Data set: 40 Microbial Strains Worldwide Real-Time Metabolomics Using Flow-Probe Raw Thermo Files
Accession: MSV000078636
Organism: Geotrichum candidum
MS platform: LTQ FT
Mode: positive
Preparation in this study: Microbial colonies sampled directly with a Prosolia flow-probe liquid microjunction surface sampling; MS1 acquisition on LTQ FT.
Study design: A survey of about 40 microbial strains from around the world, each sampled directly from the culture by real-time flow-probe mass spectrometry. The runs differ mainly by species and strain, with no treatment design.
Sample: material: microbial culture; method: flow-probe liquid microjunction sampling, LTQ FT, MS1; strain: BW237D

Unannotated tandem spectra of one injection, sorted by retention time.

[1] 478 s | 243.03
(174.91 3)
(184.91 4)
(213.00 6)
(224.87 100)
(225.95 24)
(226.96 25)
(230.86 7)
(242.96 11)

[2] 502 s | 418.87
(302.95 36)
(330.00 18)
(401.05 100)
(402.09 4)
(402.98 52)

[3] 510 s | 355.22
(266.93 100)
(268.03 21)
(269.02 4)
(284.84 97)
(285.96 26)
(339.10 8)

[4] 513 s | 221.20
(72.78 100)
(73.91 8)
(162.78 3)
(176.96 8)
(192.14 2)
(192.95 3)
(205.01 29)
(206.04 14)
(207.00 31)
(208.03 7)

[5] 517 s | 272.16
(156.86 2)
(253.07 2)
(254.86 100)
(255.85 17)
(256.86 17)

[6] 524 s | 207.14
(80.82 4)
(146.86 2)
(178.82 4)
(189.03 11)
(190.94 100)
(191.93 16)
(192.88 21)
(196.91 3)

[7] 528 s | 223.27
(72.91 17)
(192.96 23)
(194.98 35)
(204.98 100)
(206.02 22)
(206.89 95)
(208.04 14)
(208.99 38)
(210.97 26)
(223.02 15)

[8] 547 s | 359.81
(242.94 33)
(298.92 21)
(300.98 67)
(302.83 100)
(315.05 23)
(316.05 17)
(330.20 23)
(340.98 60)
(342.06 49)
(343.05 24)

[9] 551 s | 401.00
(284.97 8)
(342.90 16)
(364.84 8)
(382.10 7)
(383.01 13)
(384.00 9)
(384.92 100)
(385.96 40)
(387.00 24)
(387.99 8)

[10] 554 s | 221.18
(72.78 100)
(73.91 9)
(160.90 4)
(162.86 10)
(176.95 8)
(193.00 4)
(203.00 7)
(205.04 36)
(206.00 11)
(206.99 32)

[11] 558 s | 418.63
(300.82 4)
(302.93 76)
(330.09 3)
(359.13 7)
(360.96 28)
(400.05 18)
(401.01 100)
(403.05 22)

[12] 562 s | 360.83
(244.99 25)
(302.86 100)
(329.09 5)
(342.11 62)
(343.04 88)
(344.00 18)

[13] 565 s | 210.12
(62.82 7)
(166.04 3)
(181.03 3)
(190.91 100)
(191.92 31)
(192.87 91)
(193.97 14)
(194.91 13)
(209.96 6)

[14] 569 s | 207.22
(80.69 55)
(146.88 18)
(178.96 5)
(189.00 19)
(190.00 4)
(190.85 100)
(191.98 18)
(192.95 23)
(196.97 5)

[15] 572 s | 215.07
(96.86 4)
(156.77 11)
(173.04 5)
(194.89 100)
(195.90 34)
(196.92 47)
(197.94 14)
(198.92 9)
(212.91 55)
(215.00 6)

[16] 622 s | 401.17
(274.64 2)
(341.97 3)
(384.16 4)
(384.91 100)
(385.94 39)
(386.98 18)
(387.92 8)

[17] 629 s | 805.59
(622.41 3)
(686.52 11)
(688.54 21)
(690.63 5)
(736.51 21)
(738.48 14)
(745.32 100)
(746.39 49)
(747.45 33)
(748.50 4)

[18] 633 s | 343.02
(164.92 7)
(216.83 8)
(226.99 17)
(284.93 6)
(286.00 3)
(324.05 4)
(325.00 12)
(325.93 54)
(326.92 100)
(328.00 16)

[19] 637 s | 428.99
(196.82 12)
(310.94 10)
(312.87 24)
(340.91 100)
(342.03 21)
(358.61 86)
(359.65 16)
(368.05 3)
(370.08 25)
(370.83 23)

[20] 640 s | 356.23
(266.91 100)
(267.95 23)
(268.97 18)
(284.81 90)
(285.81 25)
(286.88 14)
(296.90 5)
(298.91 5)
(339.01 6)

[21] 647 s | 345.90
(226.95 10)
(327.02 89)
(328.02 100)
(329.09 4)

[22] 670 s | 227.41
(90.84 6)
(98.74 4)
(158.81 100)
(167.01 3)
(181.00 18)
(184.01 15)
(209.01 13)
(210.04 9)
(211.09 9)

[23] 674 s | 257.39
(139.91 83)
(140.96 4)
(196.87 9)
(198.84 30)
(199.87 100)
(213.03 2)
(238.92 4)

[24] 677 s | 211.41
(62.82 2)
(82.86 5)
(150.98 12)
(169.11 8)
(183.04 5)
(192.98 100)
(194.04 15)
(194.91 10)

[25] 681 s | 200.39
(61.80 38)
(62.80 82)
(80.76 15)
(82.78 34)
(138.90 51)
(139.97 22)
(155.82 39)
(156.78 20)
(157.92 53)
(182.92 100)

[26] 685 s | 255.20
(80.78 4)
(138.78 4)
(186.90 4)
(194.03 42)
(195.06 41)
(196.08 5)
(196.82 100)
(237.06 48)
(238.07 9)
(238.92 7)

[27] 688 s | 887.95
(645.30 100)
(646.40 33)
(647.45 3)
(770.40 11)
(770.99 3)
(772.57 9)
(828.27 3)
(868.36 3)
(869.20 11)
(869.84 5)

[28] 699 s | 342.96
(164.90 22)
(216.86 6)
(226.94 10)
(285.01 5)
(286.00 4)
(323.97 18)
(325.03 23)
(325.95 68)
(327.04 100)
(327.94 16)

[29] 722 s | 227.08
(90.85 2)
(158.81 44)
(181.02 3)
(208.88 67)
(209.85 40)
(210.86 100)
(211.94 17)
(212.92 24)

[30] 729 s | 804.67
(621.52 14)
(678.50 3)
(685.77 3)
(686.63 7)
(687.63 11)
(688.51 17)
(736.50 26)
(745.32 100)
(746.47 35)
(786.14 4)
